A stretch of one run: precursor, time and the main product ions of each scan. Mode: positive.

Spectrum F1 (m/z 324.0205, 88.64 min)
Weak: m/z 307.242, 278.137, 296.074, 288.173, 294.274, 204.914, 280.297
Medium: m/z 305.288, 306.266
Strong: m/z 264.963
Very strong: m/z 263.967

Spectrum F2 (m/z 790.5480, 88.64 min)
Weak: m/z 120.965, 146.980, 133.083, 102.859, 581.665, 293.706
Medium: m/z 185.074, 124.998, 128.105, 186.075, 207.966
Very strong: m/z 184.071

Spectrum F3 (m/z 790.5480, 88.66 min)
Medium: m/z 774.529, 732.685, 464.800, 728.790, 645.592, 760.168, 718.702, 498.427, 762.723
Strong: m/z 747.594, 184.059, 773.381, 746.801, 772.363, 591.453, 649.639, 534.367, 731.000, 758.556, 555.186
Very strong: m/z 731.620, 605.529

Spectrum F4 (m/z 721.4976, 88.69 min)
Weak: m/z 177.110, 121.063, 147.078, 124.998
Medium: m/z 133.084, 291.228, 247.202, 186.075
Strong: m/z 185.074
Very strong: m/z 184.071

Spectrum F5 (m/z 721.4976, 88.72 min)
Weak: m/z 712.985, 663.573, 438.277, 636.592, 686.380, 364.292, 534.387, 661.086, 497.434, 579.421, 680.238
Medium: m/z 184.022, 679.484, 662.269, 664.533, 678.326, 703.624, 185.019
Strong: m/z 704.532
Very strong: m/z 705.485

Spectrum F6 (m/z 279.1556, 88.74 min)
Weak: m/z 220.117, 156.011, 83.066, 234.095
Medium: m/z 236.238, 209.233, 101.106, 130.149, 217.050, 166.948, 233.244, 221.208, 183.060, 160.143, 204.097
Strong: m/z 219.020, 237.234, 251.138, 235.258, 262.195
Very strong: m/z 205.113, 261.234

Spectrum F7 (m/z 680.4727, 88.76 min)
Medium: m/z 645.299, 655.045, 637.935, 595.204, 671.940, 598.365, 579.434, 554.815, 603.698, 621.137, 635.380, 622.951, 309.267
Strong: m/z 622.239, 624.400, 568.281, 620.505, 643.998, 619.565, 633.790
Very strong: m/z 662.426, 663.525

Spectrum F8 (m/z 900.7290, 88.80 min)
Medium: m/z 577.726, 865.120, 780.875, 716.594, 532.508, 739.699, 657.358, 788.506, 493.533, 520.541, 489.383, 857.905, 570.472
Strong: m/z 840.557, 603.664, 884.402, 621.756
Very strong: m/z 184.085, 882.645, 841.737, 883.774, 601.499

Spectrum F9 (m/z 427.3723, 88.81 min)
Weak: m/z 324.322, 234.110, 104.992, 195.098, 389.031, 306.948, 315.315, 205.963, 367.205, 181.083
Medium: m/z 147.063, 185.115, 427.371, 312.916, 300.949, 203.124, 353.188
Strong: m/z 101.058, 269.208
Very strong: m/z 111.043, 129.053

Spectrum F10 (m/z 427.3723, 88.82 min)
Weak: m/z 369.135, 111.089, 297.351, 368.128, 385.094, 353.400
Medium: m/z 409.265, 129.049, 367.041, 315.226, 410.232, 185.157
Strong: m/z 287.171
Very strong: m/z 269.175

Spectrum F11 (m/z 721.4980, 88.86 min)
Weak: m/z 482.468, 712.653, 623.369
Medium: m/z 704.503, 662.838, 685.478, 686.839, 678.598, 677.400, 417.189, 595.346, 663.531, 533.416, 636.203, 535.471, 665.598, 692.719
Strong: m/z 661.449, 703.667, 185.066, 702.940
Very strong: m/z 184.000

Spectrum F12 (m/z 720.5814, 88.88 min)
Weak: m/z 593.387, 184.958, 684.316, 676.759, 580.051, 661.229, 464.199, 609.457, 482.437, 657.193
Medium: m/z 702.802, 660.261, 702.082, 635.160, 662.299, 703.718
Very strong: m/z 183.955

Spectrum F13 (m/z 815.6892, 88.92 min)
Medium: m/z 756.656, 559.534, 489.345, 561.357, 773.686, 281.264, 753.950, 587.464, 671.760, 733.579, 523.537, 788.896, 533.528, 499.398, 727.546, 589.469, 521.894
Strong: m/z 798.527, 755.792, 757.603
Very strong: m/z 797.620, 184.046

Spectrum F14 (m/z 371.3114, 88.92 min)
Medium: m/z 133.084, 106.085, 268.946, 121.100, 207.965, 266.994, 109.099, 285.903, 147.062, 222.974, 181.081, 95.084, 303.913, 119.083
Strong: m/z 101.059, 285.005, 104.991, 268.260
Very strong: m/z 195.033, 111.043, 116.967, 129.053

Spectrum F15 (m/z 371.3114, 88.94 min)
Weak: m/z 111.134, 289.051, 283.204, 335.262, 314.022
Medium: m/z 329.168, 354.177, 311.148, 268.294
Strong: m/z 355.064, 241.140, 147.013, 128.997, 353.241
Very strong: m/z 259.175

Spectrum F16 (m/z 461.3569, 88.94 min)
Medium: m/z 403.223, 95.084, 109.100, 161.999, 205.962, 123.115, 291.352, 97.100, 255.110, 149.131, 156.009, 261.318, 137.130, 389.859, 183.140
Strong: m/z 149.021, 223.974, 179.024, 224.975, 459.179, 137.999
Very strong: m/z 222.973

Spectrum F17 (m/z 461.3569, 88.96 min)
Medium: m/z 321.128, 419.286, 452.650, 415.469, 307.242, 381.266, 405.339, 425.267, 445.533, 418.286, 155.095, 450.755, 387.254, 376.095
Strong: m/z 403.274, 401.139, 444.403, 303.162, 141.131, 289.094
Very strong: m/z 461.354, 443.261

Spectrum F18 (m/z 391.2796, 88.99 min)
Weak: m/z 333.139
Medium: m/z 373.241, 331.173
Strong: m/z 113.046, 166.958, 261.131
Very strong: m/z 279.125, 148.989

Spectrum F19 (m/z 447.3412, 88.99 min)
Weak: m/z 168.012, 223.977, 362.761, 404.407
Medium: m/z 224.976
Very strong: m/z 149.021

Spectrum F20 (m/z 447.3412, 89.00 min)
Weak: m/z 362.283, 390.372, 419.676, 354.126, 148.982, 275.168
Medium: m/z 387.190, 85.117, 389.137, 430.275
Strong: m/z 447.343, 307.190, 429.298
Very strong: m/z 289.202, 141.059

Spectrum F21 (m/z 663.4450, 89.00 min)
Weak: m/z 663.451
Medium: m/z 439.197
Strong: m/z 607.382
Very strong: m/z 495.259, 551.320

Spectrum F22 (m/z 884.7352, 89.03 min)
Weak: m/z 799.627, 826.795, 629.554, 701.719, 823.814, 453.414, 506.378
Medium: m/z 825.804, 824.607, 616.573, 628.641, 797.509, 866.226, 601.543, 504.389, 867.427
Very strong: m/z 183.996

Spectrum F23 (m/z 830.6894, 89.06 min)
Weak: m/z 813.776, 771.646, 590.413, 592.489, 573.398, 770.333, 645.728
Medium: m/z 689.780, 574.724
Strong: m/z 812.772
Very strong: m/z 184.016

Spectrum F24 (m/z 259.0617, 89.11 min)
Medium: m/z 227.238, 213.155, 215.220, 193.160, 185.089, 231.179, 216.136, 198.216, 183.135, 201.043, 196.205, 89.934, 180.199, 177.214
Strong: m/z 217.105, 156.970, 199.086, 199.991, 240.293, 230.263
Very strong: m/z 241.093, 242.084

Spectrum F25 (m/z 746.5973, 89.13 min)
Weak: m/z 727.837, 738.004
Medium: m/z 547.399, 728.533, 729.589, 686.421, 703.501
Strong: m/z 605.670
Very strong: m/z 183.989

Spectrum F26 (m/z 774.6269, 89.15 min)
Weak: m/z 508.445, 414.357, 328.335, 714.354, 257.306, 690.359, 432.445
Medium: m/z 756.649, 757.371, 715.862
Strong: m/z 731.582
Very strong: m/z 184.024

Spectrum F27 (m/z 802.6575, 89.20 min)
Weak: m/z 728.540, 518.408, 185.071, 677.344, 717.549, 631.540, 684.497, 732.929, 770.419, 484.259, 440.333
Medium: m/z 786.172, 740.854, 546.603, 759.609, 743.888, 744.739, 545.592, 743.042, 793.037
Strong: m/z 784.379
Very strong: m/z 183.969

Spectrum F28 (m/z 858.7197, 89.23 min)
Weak: m/z 840.828, 839.968, 185.085, 602.385, 841.543, 594.534
Medium: m/z 858.713
Very strong: m/z 183.961

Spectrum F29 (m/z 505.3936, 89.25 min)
Medium: m/z 461.287, 446.077, 496.366, 462.350, 460.546, 464.190, 417.210, 360.391, 343.151, 365.405, 463.275, 459.756, 466.162, 251.192, 201.051, 344.253, 494.057
Strong: m/z 445.155, 488.429, 497.086, 447.231
Very strong: m/z 487.411

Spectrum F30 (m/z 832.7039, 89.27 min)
Weak: m/z 184.977, 823.041, 691.604, 355.246, 649.784, 729.657, 706.755, 530.217, 789.127, 576.854
Medium: m/z 772.628, 814.634, 815.593, 745.620, 773.521, 703.707
Very strong: m/z 184.017

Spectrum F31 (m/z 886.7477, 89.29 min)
Medium: m/z 868.406, 184.993, 799.608, 877.149, 859.650, 797.897, 784.430, 854.300, 827.422, 505.434, 851.932, 186.170, 604.451, 681.368, 703.810, 772.084, 701.625, 576.382, 601.985
Strong: m/z 869.208, 826.597
Very strong: m/z 183.990

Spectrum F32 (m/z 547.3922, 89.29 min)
Weak: m/z 248.206, 292.232, 224.973, 123.115, 264.981, 179.023, 221.110, 291.227, 134.088, 100.112, 222.972
Medium: m/z 263.014, 133.084, 467.211, 121.063
Strong: m/z 193.010
Very strong: m/z 305.134

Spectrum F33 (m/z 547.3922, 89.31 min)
Weak: m/z 361.258, 488.334, 525.442, 528.794, 505.219, 462.297, 463.081, 511.262
Medium: m/z 487.242, 417.200, 489.272, 538.271, 539.099
Strong: m/z 530.446, 529.563, 323.127
Very strong: m/z 305.133, 435.253

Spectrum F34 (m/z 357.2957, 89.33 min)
Medium: m/z 209.075, 314.924, 315.007, 350.941, 224.976, 296.916, 286.890, 109.100, 273.972, 339.225, 317.017, 207.973, 205.959, 222.975, 296.292, 133.048, 242.732, 109.972, 95.084
Strong: m/z 287.003, 332.931
Very strong: m/z 115.037

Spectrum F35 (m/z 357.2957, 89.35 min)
Medium: m/z 325.204, 348.714, 315.175, 269.082, 197.133, 113.014, 227.104, 225.101, 283.094, 329.187, 321.236, 314.033, 298.962, 322.720, 253.192, 169.009
Strong: m/z 339.149, 114.985, 297.091, 340.195, 133.057
Very strong: m/z 245.108

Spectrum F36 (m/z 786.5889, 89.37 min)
Weak: m/z 716.031, 310.375, 728.382, 504.395, 534.964, 519.311, 754.799, 659.830, 771.384, 392.460, 581.935
Medium: m/z 727.575, 769.762, 726.474, 780.312, 729.234, 777.424, 680.947, 603.596, 606.718
Strong: m/z 768.689
Very strong: m/z 183.972

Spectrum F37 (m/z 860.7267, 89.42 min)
Weak: m/z 186.000, 804.623, 726.907, 816.648, 557.581
Medium: m/z 773.586, 675.715, 800.650, 843.625, 817.660, 803.031, 825.830, 812.881, 561.557, 578.558, 479.317, 786.729
Strong: m/z 185.046, 801.864, 842.735, 824.771
Very strong: m/z 184.004

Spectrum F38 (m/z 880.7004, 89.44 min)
Medium: m/z 880.708
Strong: m/z 146.980, 675.653, 697.635
Very strong: m/z 184.070, 821.626

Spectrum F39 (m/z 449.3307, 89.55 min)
Medium: m/z 349.180, 406.839, 289.998, 417.145, 421.325, 408.169, 413.158, 405.108, 390.058, 433.791, 141.129, 329.281, 291.198, 179.073, 355.293, 309.241, 193.028, 364.015
Strong: m/z 432.284
Very strong: m/z 431.305, 391.154, 389.140

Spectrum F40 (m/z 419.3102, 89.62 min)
Medium: m/z 318.963, 275.969, 359.038, 316.939, 117.068, 123.079, 205.961, 109.099, 401.273, 390.482, 361.158, 377.105, 327.688, 368.113, 169.046, 375.205
Strong: m/z 360.834, 135.079
Very strong: m/z 149.021

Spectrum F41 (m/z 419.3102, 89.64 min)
Weak: m/z 331.275, 345.088, 375.159, 383.400, 360.024, 307.128, 362.061, 377.076, 363.287, 289.050, 337.115, 301.183
Medium: m/z 148.977, 361.091, 167.020, 274.205
Strong: m/z 127.047, 401.237, 293.105, 359.059, 402.272
Very strong: m/z 275.092

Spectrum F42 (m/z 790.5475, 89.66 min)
Weak: m/z 128.105, 120.964, 207.960, 164.006, 186.075, 222.960, 243.827
Medium: m/z 185.074, 124.998, 133.084, 205.960
Very strong: m/z 184.071

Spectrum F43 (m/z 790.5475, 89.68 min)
Medium: m/z 692.327, 663.569, 671.960, 554.655, 746.444, 662.469, 441.444, 632.454
Strong: m/z 184.037, 747.610, 773.632, 730.613, 647.941, 728.740, 729.595, 754.729, 534.607
Very strong: m/z 731.594, 591.469, 649.683, 772.480, 605.674

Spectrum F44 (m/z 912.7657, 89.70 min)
Medium: m/z 567.566
Strong: m/z 630.555, 895.745, 339.218, 838.779, 770.143, 335.720, 876.953, 629.511, 628.521, 880.026, 825.687, 904.043, 871.131, 840.530, 633.696
Very strong: m/z 184.033, 852.768, 854.789, 894.793, 827.857, 853.736

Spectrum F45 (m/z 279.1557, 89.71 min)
Medium: m/z 261.255, 123.115, 221.112, 135.078, 116.966, 261.135, 243.206
Strong: m/z 205.969, 95.084, 222.972, 261.216, 109.100, 237.000, 207.973, 201.044, 261.162, 206.971, 121.100, 135.115, 218.905
Very strong: m/z 149.021, 219.036

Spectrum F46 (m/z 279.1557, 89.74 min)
Weak: m/z 114.123, 189.102
Medium: m/z 251.221, 221.207, 235.114, 261.939, 224.189, 206.997, 183.212, 169.125, 208.056, 195.092, 192.976, 155.146, 243.253
Strong: m/z 167.101, 219.160, 233.034, 237.156, 149.000
Very strong: m/z 261.243, 205.063

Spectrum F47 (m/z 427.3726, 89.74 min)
Weak: m/z 353.187, 109.100, 95.084, 137.052, 389.029, 205.959, 139.109, 181.081, 315.114, 123.160
Medium: m/z 312.918, 185.115, 234.108, 203.125, 300.952, 147.063, 295.145, 207.969, 269.206
Strong: m/z 101.058
Very strong: m/z 111.043, 129.053

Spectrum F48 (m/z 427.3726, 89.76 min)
Weak: m/z 185.138, 369.180, 297.318, 141.168, 339.254, 295.202
Medium: m/z 129.021, 367.024, 315.094, 410.293, 110.982
Strong: m/z 287.193, 409.314
Very strong: m/z 269.162

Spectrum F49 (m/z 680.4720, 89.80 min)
Medium: m/z 570.219, 623.276, 672.079, 606.372, 608.424, 534.521, 648.631, 600.685, 635.411, 492.270, 370.122, 559.227, 617.557
Strong: m/z 620.239, 622.237, 595.162, 621.357, 624.615, 636.452, 638.186
Very strong: m/z 662.411, 663.427

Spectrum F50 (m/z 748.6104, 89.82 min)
Weak: m/z 712.424, 663.247, 713.524, 687.464, 509.826, 492.471, 549.603, 733.333, 685.377
Medium: m/z 731.583, 688.470, 607.712, 385.336, 563.710, 364.300, 689.957, 185.066, 690.900
Strong: m/z 730.417
Very strong: m/z 184.016

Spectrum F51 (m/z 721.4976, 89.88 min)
Weak: m/z 597.573, 631.518, 428.285, 539.603, 633.478, 439.450
Medium: m/z 636.039, 704.435, 677.316, 595.471, 663.042, 533.516, 547.464, 647.501, 678.535, 617.466, 685.214, 574.400
Strong: m/z 703.260, 661.461, 185.054
Very strong: m/z 184.003

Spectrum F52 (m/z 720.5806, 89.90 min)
Weak: m/z 436.218, 684.365, 579.464, 662.313, 580.514, 661.392, 537.539, 667.352, 711.278, 493.358, 574.538
Medium: m/z 702.689, 635.092, 703.512, 659.962, 676.665, 701.917, 594.445
Very strong: m/z 184.009

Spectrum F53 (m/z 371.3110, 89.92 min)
Weak: m/z 135.079, 207.964, 149.130, 155.090
Medium: m/z 268.261, 285.901, 147.064, 106.085, 355.064, 268.945, 310.994, 329.080, 353.317, 266.995
Strong: m/z 101.059, 116.967, 133.084, 285.006, 104.991
Very strong: m/z 195.033, 129.053, 111.043

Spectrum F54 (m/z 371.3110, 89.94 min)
Weak: m/z 111.038, 283.351, 312.912
Medium: m/z 353.181, 311.076, 354.274, 289.003, 268.239, 329.038
Strong: m/z 355.059, 241.106, 147.005, 128.974
Very strong: m/z 259.116

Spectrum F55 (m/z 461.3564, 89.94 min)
Weak: m/z 97.100, 329.187, 459.185
Medium: m/z 95.084, 109.100, 179.024, 135.115, 161.998, 123.115, 207.963, 205.966, 255.120, 387.229, 121.098, 403.222, 123.079, 93.069
Strong: m/z 223.975, 149.021, 224.976, 137.999
Very strong: m/z 222.973

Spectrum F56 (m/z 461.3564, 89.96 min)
Medium: m/z 321.194, 307.286, 452.944, 141.128, 417.285, 317.120, 155.140, 411.119, 349.254, 384.220
Strong: m/z 444.313, 289.172, 303.259, 387.182, 375.951, 99.133, 425.298, 402.424, 419.696
Very strong: m/z 403.276, 443.330, 401.210

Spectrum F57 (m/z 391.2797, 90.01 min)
Medium: m/z 166.991, 373.221, 331.040
Strong: m/z 113.085, 260.966
Very strong: m/z 279.123, 148.959

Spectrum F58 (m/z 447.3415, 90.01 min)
Weak: m/z 167.029, 206.961, 326.685, 428.150, 424.223, 377.004, 343.188
Medium: m/z 205.962, 224.977, 266.002, 222.971
Very strong: m/z 149.021

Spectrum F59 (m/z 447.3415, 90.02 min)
Weak: m/z 403.292, 388.193, 415.329, 367.125
Medium: m/z 387.094, 389.026, 430.295, 148.916, 431.142
Strong: m/z 141.141, 307.177, 429.359, 99.131
Very strong: m/z 289.169

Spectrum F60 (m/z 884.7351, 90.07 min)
Weak: m/z 797.711, 600.719, 644.659, 506.657, 607.382, 714.983, 617.769
Medium: m/z 866.766, 825.735, 867.530, 824.667, 616.490, 628.455
Very strong: m/z 184.000

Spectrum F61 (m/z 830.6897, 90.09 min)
Weak: m/z 773.096, 771.839, 787.579, 770.659, 750.958, 573.443, 367.092
Medium: m/z 812.480, 574.382, 795.543, 689.634, 813.558, 575.105
Very strong: m/z 183.993

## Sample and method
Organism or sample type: Homo sapiens
Acquired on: LTQ Orbitrap Velos
Study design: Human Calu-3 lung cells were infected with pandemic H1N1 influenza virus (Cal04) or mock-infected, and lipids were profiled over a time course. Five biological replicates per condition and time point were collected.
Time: 24 h
Method: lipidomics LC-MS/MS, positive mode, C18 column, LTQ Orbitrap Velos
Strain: Calu-3
Extract: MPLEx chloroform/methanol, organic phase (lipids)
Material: cultured lung cells, lipid extract
Treatment: mock infection
Title: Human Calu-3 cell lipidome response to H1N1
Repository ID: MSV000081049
